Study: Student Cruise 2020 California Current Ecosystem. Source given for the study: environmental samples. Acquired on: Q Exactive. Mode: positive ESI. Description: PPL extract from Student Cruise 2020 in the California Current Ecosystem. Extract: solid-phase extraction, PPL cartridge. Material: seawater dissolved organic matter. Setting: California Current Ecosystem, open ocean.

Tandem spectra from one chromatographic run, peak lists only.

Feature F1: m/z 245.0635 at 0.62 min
strong (>30%): 245.0635
weak (<5%): 80.9484 83.0499 84.0450 97.0287 98.9842 110.0603 116.0710 124.0761 126.0550 138.0553 140.1069 146.0813 185.0913 200.1438 213.0366 213.1230 213.1588 217.1334 227.1035 227.1426 228.1399

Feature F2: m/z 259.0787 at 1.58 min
strong (>30%): 259.0791
medium (5-30%): 110.0608
weak (<5%): 82.0657 83.0498 84.0449 93.0705 111.0446 116.0710 121.0652 125.0601 126.0552 128.0707 130.0863 138.0554 139.0392 139.0753 152.0710 169.0986 185.0937 199.1090 241.1226 242.1032

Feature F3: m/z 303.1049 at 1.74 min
strong (>30%): 303.1046
weak (<5%): 82.0656 98.0603 110.0603 128.0707 133.0650 134.0598 135.0806 150.0548 151.0752 152.0709 163.0758 167.0819 175.0758 194.0809 209.0927 243.1349 249.0760 271.1277 285.0850 285.1196 285.1495

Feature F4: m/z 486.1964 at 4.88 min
strong (>30%): 257.1172 271.0970 285.1126 299.1281 313.1075 327.1231 331.1190 345.1338 355.1175 373.1285 387.1456 391.1418 401.1213 405.1576 415.1313 419.1356 423.1707 433.1450 437.1475 451.1637 469.1753 486.1921

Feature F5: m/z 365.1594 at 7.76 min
strong (>30%): 157.1011 171.1164 185.0961 199.1117 213.0913 213.1271 217.1219 227.1067 231.1019 241.1223 245.1169 255.1016 259.1326 269.1534 273.1123 287.1279 287.1643 305.1385 333.1332 333.1701 347.1856 365.1579

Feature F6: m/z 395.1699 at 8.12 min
strong (>30%): 157.1010 173.0961 187.1115 197.0962 201.0910 215.1068 225.0913 229.1219 243.1012 243.1375 257.1177 257.1534 271.1331 275.1280 285.1124 285.1485 303.1231 317.1386 335.1496 345.1334 363.1412 395.1671

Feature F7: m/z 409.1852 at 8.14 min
strong (>30%): 183.1169 201.0909 211.1120 215.1061 229.1219 239.1068 243.1011 243.1380 253.1231 257.1168 271.1328 285.1122 285.1484 289.1430 299.1277 313.1431 317.1382 331.1539 349.1657 359.1483 377.1588 409.1901

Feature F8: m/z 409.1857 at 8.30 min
strong (>30%): 173.0965 211.1124 215.1068 225.1274 229.1221 239.1065 243.1017 243.1382 253.1237 257.1168 271.1332 285.1124 285.1484 289.1436 299.1280 313.1435 317.1385 331.1539 345.1328 349.1653 359.1470 377.1590

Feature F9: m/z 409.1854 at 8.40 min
strong (>30%): 119.0857 157.1012 183.1164 211.1118 215.1067 229.1221 239.1070 243.1016 243.1378 253.1227 257.1166 271.1331 275.1277 285.1126 285.1488 299.1281 313.1438 317.1390 331.1544 349.1653 359.1493 377.1575

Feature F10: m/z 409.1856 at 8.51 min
strong (>30%): 183.1167 197.0964 201.0914 211.1120 215.1065 229.1220 239.1071 243.1378 253.1238 257.1173 271.1329 285.1146 289.1433 299.1279 313.1432 317.1383 327.1224 331.1546 345.1329 349.1645 359.1484 377.1592

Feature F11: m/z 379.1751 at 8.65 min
strong (>30%): 119.0856 157.1012 171.1167 185.0960 199.1115 213.1273 227.1067 241.1219 245.1169 255.1021 255.1377 259.1328 269.1178 269.1537 273.1487 287.1283 301.1440 305.1385 315.1230 319.1543 347.1489 379.1729

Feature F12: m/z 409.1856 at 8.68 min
strong (>30%): 159.0803 173.0965 211.1118 215.1069 229.1222 239.1071 243.1015 243.1376 253.1227 257.1174 271.1333 285.1123 285.1487 289.1443 299.1280 299.1643 317.1385 331.1538 349.1650 359.1467 377.1581 409.1900

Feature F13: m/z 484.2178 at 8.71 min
strong (>30%): 241.1235 255.1014 269.1171 287.1277 297.1121 297.1488 301.1436 315.1228 329.1383 343.1174 343.1539 347.1488 357.1321 357.1697 375.1428 389.1549 389.2025 403.1312 407.1653 417.1423 417.1987 435.1570

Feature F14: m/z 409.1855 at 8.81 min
strong (>30%): 157.1011 173.0962 183.1167 197.0963 211.1121 215.1068 225.0919 229.0857 229.1221 239.1074 243.1012 243.1375 257.1173 271.1329 285.1122 285.1484 289.1436 299.1278 317.1382 331.1538 345.1331 377.1570

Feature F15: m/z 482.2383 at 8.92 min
strong (>30%): 107.0858 119.0857 253.1230 267.1381 295.1330 309.1477 313.1434 323.1280 327.1590 337.1426 341.1376 355.1537 369.1695 373.1648 383.1469 387.1800 401.1590 405.1960 415.1720 433.1887 447.1980 465.2163

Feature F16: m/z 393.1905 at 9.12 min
strong (>30%): 157.1011 171.1165 199.1118 213.0918 213.1278 227.1065 241.1222 255.1384 259.1330 269.1172 273.1487 283.1332 287.1600 297.1485 301.1433 315.1593 319.1545 329.1385 333.1703 343.1540 361.1649 393.1946

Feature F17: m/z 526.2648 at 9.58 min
strong (>30%): 95.0862 107.0859 109.0650 119.0858 133.1013 145.1012 159.0805 184.0732 279.1390 297.1482 325.1430 339.1594 357.1699 367.1521 385.1636 399.1770 417.1926 427.1718 431.2102 445.1854 459.1947 477.2152

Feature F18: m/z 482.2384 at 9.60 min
strong (>30%): 107.0859 109.0653 133.1010 145.1012 253.1224 295.1327 299.1282 299.1645 313.1428 327.1587 341.1379 355.1591 355.1899 373.1641 387.1749 387.2228 401.1529 405.1893 415.1642 415.2203 433.1789 482.2439

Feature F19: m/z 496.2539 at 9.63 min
strong (>30%): 93.0705 104.1073 107.0859 119.0859 133.1006 171.1166 184.0735 229.1219 267.1385 309.1487 327.1595 337.1431 341.1750 355.1534 369.1678 387.1821 397.1605 401.1948 415.1735 419.2060 429.1857 447.2026

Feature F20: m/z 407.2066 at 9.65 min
strong (>30%): 105.0700 107.0858 119.0857 133.1014 145.1013 157.1014 171.1166 213.1268 227.1072 227.1435 237.1278 241.1226 255.1377 269.1539 283.1335 297.1491 315.1595 329.1750 343.1544 357.1700 375.1810 407.2125

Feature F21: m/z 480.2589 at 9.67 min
strong (>30%): 93.0703 95.0861 107.0857 119.0857 135.0805 184.0733 269.1549 293.1533 297.1486 311.1644 325.1796 339.1591 353.1744 371.1467 371.1853 385.2008 399.1809 403.2181 413.1944 431.2128 445.2224 463.2348

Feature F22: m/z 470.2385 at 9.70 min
strong (>30%): 104.1074 105.1106 184.0733 227.1077 241.1240 255.1383 269.1176 283.1330 301.1438 311.1274 311.1642 315.1595 329.1383 343.1539 343.1912 361.1646 371.1869 389.1543 389.2049 393.1886 403.2198 421.1803

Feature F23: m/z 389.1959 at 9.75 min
strong (>30%): 237.1284 251.1435 269.1531 297.1488 311.1645 329.1754 357.1694 389.1943
medium (5-30%): 157.1012 171.1169 197.1325 209.1323 223.1482 227.1068 241.1227 269.1180 279.1382 283.1330 283.1694 315.1588 325.1435 339.1594

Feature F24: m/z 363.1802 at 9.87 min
strong (>30%): 119.0858 145.1012 157.1013 183.1170 197.1328 201.1275 211.1120 215.1069 215.1423 225.1275 229.1226 243.1376 253.1219 271.1328 285.1486 285.1851 289.1438 299.1280 303.1589 313.1799 331.1544 331.1894

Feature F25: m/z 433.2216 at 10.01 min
strong (>30%): 81.0705 95.0859 105.0704 107.0858 119.0858 121.1015 133.1013 143.0854 145.1014 147.0803 157.1012 171.1168 173.0598 173.0964 187.0760 267.1384 281.1540 295.1695 323.1646 327.1583 341.1752 401.1957

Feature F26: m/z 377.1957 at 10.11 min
strong (>30%): 95.0861 107.0859 157.1010 159.1169 171.1167 183.1168 197.1327 211.1122 211.1483 225.1273 229.1226 239.1429 243.1381 257.1534 267.1378 285.1484 299.1641 313.1427 317.1745 345.1690 345.2063 377.1943

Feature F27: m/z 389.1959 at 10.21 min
strong (>30%): 107.0859 119.0857 133.1016 145.1014 209.1329 237.1282 255.1386 269.1542 279.1391 283.1334 297.1485 311.1640 329.1750 357.1684 357.2019 389.1935
medium (5-30%): 95.0863 173.0960 251.1443 297.1849 325.1435 339.1595

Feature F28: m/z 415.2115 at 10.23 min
strong (>30%): 107.0859 119.0859 366.2005 383.1833 415.2083
medium (5-30%): 93.0705 95.0861 105.0702 109.0651 121.1012 123.0807 133.1012 145.1014 159.1170 171.1163 195.1175 197.1328 199.1120 281.1534 305.1543 323.1629 355.1903

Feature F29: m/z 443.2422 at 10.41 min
strong (>30%): 81.0705 107.0859 119.0857 133.1012 443.2478
medium (5-30%): 93.0703 95.0861 105.0702 109.0651 109.1015 121.1014 143.0859 145.1011 157.1010 159.1172 171.1169 173.0965 185.1329 187.1119 199.1120 383.2215 411.2152

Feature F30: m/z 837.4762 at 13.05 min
strong (>30%): 583.2524 837.4774
medium (5-30%): 90.9772 93.0539 158.9644 226.9510 270.9859 299.1964 329.0272 551.9820 581.2364
weak (<5%): 135.8735 194.9300 334.2346 361.6708 471.0229
